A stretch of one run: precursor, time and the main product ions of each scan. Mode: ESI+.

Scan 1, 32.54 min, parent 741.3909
724.3952:100 723.4802:59 617.5077:39 184.0558:27 605.6260:21 378.3287:20 600.5057:16 377.2905:14 706.3435:12 265.2747:11 365.3218:11 682.6400:11 643.6533:9 604.5506:9

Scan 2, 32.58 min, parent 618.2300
601.3876:100 600.7742:67 562.4011:65 341.2969:62 599.5990:28 561.3708:16 342.2871:15 280.2163:13 277.1662:11 582.5327:9 529.3425:9 339.3015:9 477.3980:8 543.5212:8

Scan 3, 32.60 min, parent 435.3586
379.1936:100 323.0914:90 417.3788:37 98.9566:25 407.2987:15 210.9649:12 314.2962:10 393.2475:9 113.0663:8 119.0349:8 418.4113:5 298.3332:5 365.2630:5 320.9445:4

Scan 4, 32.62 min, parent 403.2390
403.2387:100 347.1765:71 291.1145:16 346.8539:3 155.8942:3 137.0934:3 182.1478:3 164.9063:3 132.1396:3

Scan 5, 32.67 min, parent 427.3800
315.2090:100 269.1557:71 185.0839:53 297.1443:28 203.0781:18 287.1885:12 128.9729:9 371.2086:4 409.3622:3 111.0179:3 270.1908:3

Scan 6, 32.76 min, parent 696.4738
262.2526:100 184.0728:24 250.2514:15 280.2614:8 516.4764:8 584.3100:7 640.3885:7 431.8381:5 407.4788:5 477.4200:4 258.0572:4 141.9751:4 621.3268:4 136.9613:4

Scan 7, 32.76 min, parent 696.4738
679.5064:100 516.5208:77 534.5348:34 640.4207:27 678.7259:10 518.5061:9 648.4958:5 262.2980:4 504.5016:4 639.4515:3 584.3711:3 476.3154:2

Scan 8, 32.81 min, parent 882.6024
864.6677:100 622.6012:92 795.5578:68 865.7161:25 683.6729:24 621.5300:19 282.9639:18 623.5569:18 184.0818:15 846.7651:14 287.0089:13 824.9520:13 697.5935:12 599.5913:12

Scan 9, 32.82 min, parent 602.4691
570.5234:100 584.5143:53 546.3802:32 585.4839:26 313.3274:23 314.3335:17 345.2964:13 593.4292:13 341.2699:13 476.3291:12 319.2644:11 567.5545:9 263.1440:9 545.4705:9

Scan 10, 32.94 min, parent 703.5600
184.0578:100 185.0641:27 685.6741:18 186.0426:14

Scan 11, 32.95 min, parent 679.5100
184.0730:100 185.0765:18 567.3223:13 417.2177:11 511.2597:9 205.1584:3 623.3846:3 549.3119:3 361.1552:2 439.2020:2 435.2282:2

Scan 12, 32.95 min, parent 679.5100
623.3878:100 184.0284:46 567.3307:14 184.9916:7 623.9970:5 661.4633:5 417.2075:3 473.3126:2

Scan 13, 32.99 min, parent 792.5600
607.5708:100 606.6087:18 183.9849:15 605.5756:13 608.3240:3 774.5690:3 651.5438:2

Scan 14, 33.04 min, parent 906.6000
888.5678:100 646.5880:92 889.7317:63 721.6249:27 847.6861:23 674.5888:21 609.0734:21 408.3293:20 848.5996:20 723.5018:18 605.5167:18 707.5469:18 343.3264:17 821.6933:16

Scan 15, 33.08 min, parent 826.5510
184.0731:100 341.3042:18 222.0135:14 627.5337:12 643.4673:10 605.5483:5 102.0548:4 132.1381:4 146.9814:4 95.0855:3 120.9661:3 185.0766:3 203.1790:3 133.1008:2

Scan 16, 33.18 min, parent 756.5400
184.0095:100 185.0253:26 186.0212:11 615.5696:5 255.2107:4 738.5649:4 697.5758:3

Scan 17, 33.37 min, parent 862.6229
184.0729:100 207.9971:20 236.0275:16 264.2671:12 120.9660:11 146.9807:10 105.8896:6 652.3940:6 191.9842:6 287.1711:5 652.4616:5 695.2620:5 770.7474:5 292.9162:5

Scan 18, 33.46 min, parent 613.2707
596.2149:100 239.1935:49 339.9696:17 557.3786:3 594.6678:2

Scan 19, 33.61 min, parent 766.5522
184.0104:100 625.5922:82 679.4766:45 403.2801:23 748.5621:23 749.5278:13 375.3027:9 364.1860:8 581.5319:6 707.4633:6 706.5502:5 624.6175:5 184.9187:5 377.3241:4

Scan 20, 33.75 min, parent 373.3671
355.3430:100 93.0617:68 357.1113:41 317.1814:15 356.2649:8 316.3494:8 311.3773:4 261.2032:3 197.2076:3 303.3646:3 299.3048:3 243.2533:2 85.1159:2 183.1998:2

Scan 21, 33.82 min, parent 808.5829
790.5959:100 184.0058:93 482.3429:30 650.4562:25 649.4409:17 537.4651:8 621.4534:8 623.5408:6 667.5831:6 666.4375:5 184.9779:5 791.5720:5 678.5141:4 749.5938:3

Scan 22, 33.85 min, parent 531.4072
345.1833:100 513.4060:58 273.1240:44 291.1446:33 475.2652:9 111.0684:7 167.1181:4 185.1205:4 474.3442:3 512.5713:3 390.2965:3 125.0469:2

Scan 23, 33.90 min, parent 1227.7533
1209.7339:100 1006.7568:54 1024.8212:48 844.6930:45 1042.6458:40 900.6873:31 862.7319:25 986.5378:24 538.6691:19 1098.8096:18 1164.9666:17 1080.7579:15 753.5731:15 899.6799:14

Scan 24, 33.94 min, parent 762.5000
621.5203:100 577.5596:16 184.0236:13 622.1934:4 744.6337:2

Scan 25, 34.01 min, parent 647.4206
591.3593:100 535.2966:75 647.4225:65 479.2343:10

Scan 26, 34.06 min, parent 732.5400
184.0557:100 185.0403:24 186.0487:12

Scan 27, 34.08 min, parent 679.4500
184.0730:100 185.0768:22 549.3119:20 493.2494:16 186.0774:8 511.2586:5 605.3761:4 495.2650:4 483.2626:4 567.3208:4 124.9996:3 437.1873:3 455.1942:3

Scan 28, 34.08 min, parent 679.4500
661.4683:100 623.4096:64 184.0119:52 595.4060:26 185.0087:15 605.4199:9 607.3697:7 567.3347:7 186.0056:5 662.3665:3

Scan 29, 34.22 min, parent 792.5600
607.5751:100 183.9737:19 606.6037:19 605.5751:13 774.6065:5 651.5847:5 608.2872:4

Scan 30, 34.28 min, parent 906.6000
888.6999:100 646.6248:58 847.5224:35 821.7490:23 721.6279:19 723.8787:17 876.7791:15 898.6215:15 889.9978:13 786.3978:12 707.5344:11 844.1063:11 663.5215:10 628.7570:10

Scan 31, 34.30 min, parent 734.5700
184.0358:100 480.3688:16 716.5757:12 593.6390:8 549.5411:7 185.0438:6 186.0431:3 496.3949:3 691.4917:3

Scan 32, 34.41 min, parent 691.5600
184.0731:100 185.0768:29 186.0774:13 124.9997:3

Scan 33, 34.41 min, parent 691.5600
184.0071:100 185.0175:33 673.5637:20 186.0091:14

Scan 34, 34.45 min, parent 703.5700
184.0128:100 685.6049:15 184.9628:11

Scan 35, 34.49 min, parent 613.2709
596.2794:100 239.1609:51 595.6104:22 557.3576:21 339.9788:21 327.2526:9 556.4115:4 594.4330:4 298.2955:3 488.5960:3

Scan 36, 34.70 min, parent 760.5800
184.0228:100 606.6147:18 619.5312:11 575.5151:7 717.4822:7 742.5906:5 506.4451:5 184.9733:4 743.6028:2 522.4485:2

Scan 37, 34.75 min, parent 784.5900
184.0187:100 643.5450:24 766.6106:21 725.5080:9 599.5574:9 482.3989:6 464.3834:5 741.4944:4 184.9641:4 577.6524:3 723.5988:3 767.5165:3 185.9908:2 697.4940:2

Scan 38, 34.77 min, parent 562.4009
298.2652:100 544.4674:47 280.2218:42 263.1842:20 291.1163:20 288.2874:16 245.2607:14 506.3624:9 545.4961:8 341.2532:3 270.2064:3 316.3567:3 532.4837:3 279.3227:3

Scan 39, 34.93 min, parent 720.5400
184.0009:100 185.0155:22 362.2213:15 702.5132:8 185.9892:8 359.2515:6 596.5226:3

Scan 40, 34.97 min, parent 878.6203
184.0731:100 695.5005:46 146.9816:21 693.8963:5 206.8138:5 443.8852:4 303.9476:4 429.4649:4 325.2240:4 231.1002:4 347.9585:4 203.8437:4

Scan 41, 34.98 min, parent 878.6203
860.6208:100 819.5212:99 605.5830:27 579.5603:27 536.6208:25 695.5320:21 577.5562:19 578.5627:9 861.6906:7 693.7151:5 698.6765:5 820.6102:5 554.5939:5 679.7034:4

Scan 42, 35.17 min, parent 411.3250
355.2567:100 396.2973:85 327.0765:42 376.0747:26 393.6601:26 365.0264:24 284.0426:22 255.0165:22 268.2605:21

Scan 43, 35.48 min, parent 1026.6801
1008.8112:100 846.8089:21 521.6599:15 841.6669:12 540.6080:11 520.6664:9 522.5977:9 864.6397:8 991.8135:7 863.7368:6 539.5733:5 1009.7341:4 684.6301:4 1010.3573:4

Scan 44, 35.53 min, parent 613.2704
557.3938:100 596.2680:59 239.1662:32 595.6628:19 327.2545:16 339.9453:13 501.3268:11 594.6956:8 556.3973:6 597.1088:4 269.1881:3

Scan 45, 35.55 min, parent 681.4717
663.5236:100 561.4290:55 625.4349:40 543.3964:35 545.4179:23 557.5378:16 597.4443:8 251.1887:7 607.5325:7 259.1295:6 393.2315:5 199.1122:5 411.3611:4 624.5377:4

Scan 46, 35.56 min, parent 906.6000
646.6041:100 888.6648:51 847.8604:46 889.6735:44 607.6387:30 605.8094:26 877.6810:22 518.4365:19 606.6286:18 894.9182:17 848.6465:17 633.4825:16 429.2385:16 283.1401:15

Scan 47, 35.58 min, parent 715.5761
574.5082:100 184.0253:83 697.5880:12 573.5697:9 575.1424:3 656.4962:3 185.0166:2

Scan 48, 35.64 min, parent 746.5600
183.9948:100 388.2362:29 184.9962:21 728.5012:9 386.2353:9 605.6434:7 185.9860:7 359.2331:7 622.5077:2

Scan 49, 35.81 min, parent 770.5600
184.0484:100 184.9947:26 185.9958:10 629.5538:9 646.5385:7 752.5356:6 753.6103:3 711.5825:3

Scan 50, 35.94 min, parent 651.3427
595.4028:100 634.2641:78 295.2494:65 321.9606:31 539.3204:10 277.2421:8 341.3071:6 193.1457:4 594.5151:4 184.0577:4 356.9842:3 632.6853:3 459.3447:3 403.2033:3

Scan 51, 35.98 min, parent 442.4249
298.2846:100 171.0878:55 270.2551:17 199.1314:12 424.3036:7 299.2414:6 425.3939:5 171.9892:3 387.2671:3 386.3332:3 316.3261:2 406.2879:2

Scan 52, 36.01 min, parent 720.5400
184.0731:100 185.0768:22 186.0774:11 385.2736:8 336.2303:2

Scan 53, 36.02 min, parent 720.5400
336.2103:100 184.0291:99 385.2750:54 185.0242:25 702.5615:24 186.0391:12 362.2333:9 364.3290:6 579.5295:5 360.3115:5 238.2374:5 336.9230:4 357.3080:3 359.2406:3

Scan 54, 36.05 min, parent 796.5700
183.9708:100 184.9524:22 655.5573:12 778.5983:7 185.9602:6 737.3987:4 392.2528:4 405.3529:4 523.5114:3 779.5764:2 611.5767:2 459.2158:2

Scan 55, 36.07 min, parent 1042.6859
556.5507:100 880.6592:30 538.5383:22 718.5934:20 1024.9731:9 892.0729:4 1008.2559:4 757.6833:3 557.4988:2

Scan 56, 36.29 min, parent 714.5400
573.5316:100 184.0472:84 655.5171:14 502.3422:2

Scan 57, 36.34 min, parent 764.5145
184.0731:100 623.5024:13 339.2890:12 337.2733:4 95.0855:3 121.1011:2 109.1011:2

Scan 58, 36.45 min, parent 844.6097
264.2682:100 184.0731:22 252.2681:12 282.2788:11 520.5079:5 504.5131:5 659.5962:5 502.4978:3 256.2632:2 490.4976:2

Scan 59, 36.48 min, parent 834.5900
184.0139:100 649.5586:33 747.5612:26 184.9896:22 816.6373:8 186.0115:5 563.4547:5 748.5850:4 627.6281:4 703.6269:4 689.6122:4 775.5392:4 647.5040:4 508.4288:3

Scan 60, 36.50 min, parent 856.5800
184.0042:100 796.5734:20 657.6024:20 776.3743:15 838.6724:9 797.6666:9 671.7443:8 769.5928:8 673.5834:5 184.8718:3 672.6631:3 839.7192:3 837.8179:3 656.8348:2

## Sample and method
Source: Homo sapiens
Instrument: LTQ Orbitrap Velos
Preparation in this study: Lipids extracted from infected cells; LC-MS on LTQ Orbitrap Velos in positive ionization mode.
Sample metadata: treatment: icSARS-CoV delta ORF6 mutant infection; method: lipidomics, positive ionization, LTQ Orbitrap Velos; dose: MOI 5; strain: 2B4; time: 12 h post-infection; material: cells
Study: Lipidomics charactarization of SARS infected 2B4 cells positive ionization
Accession: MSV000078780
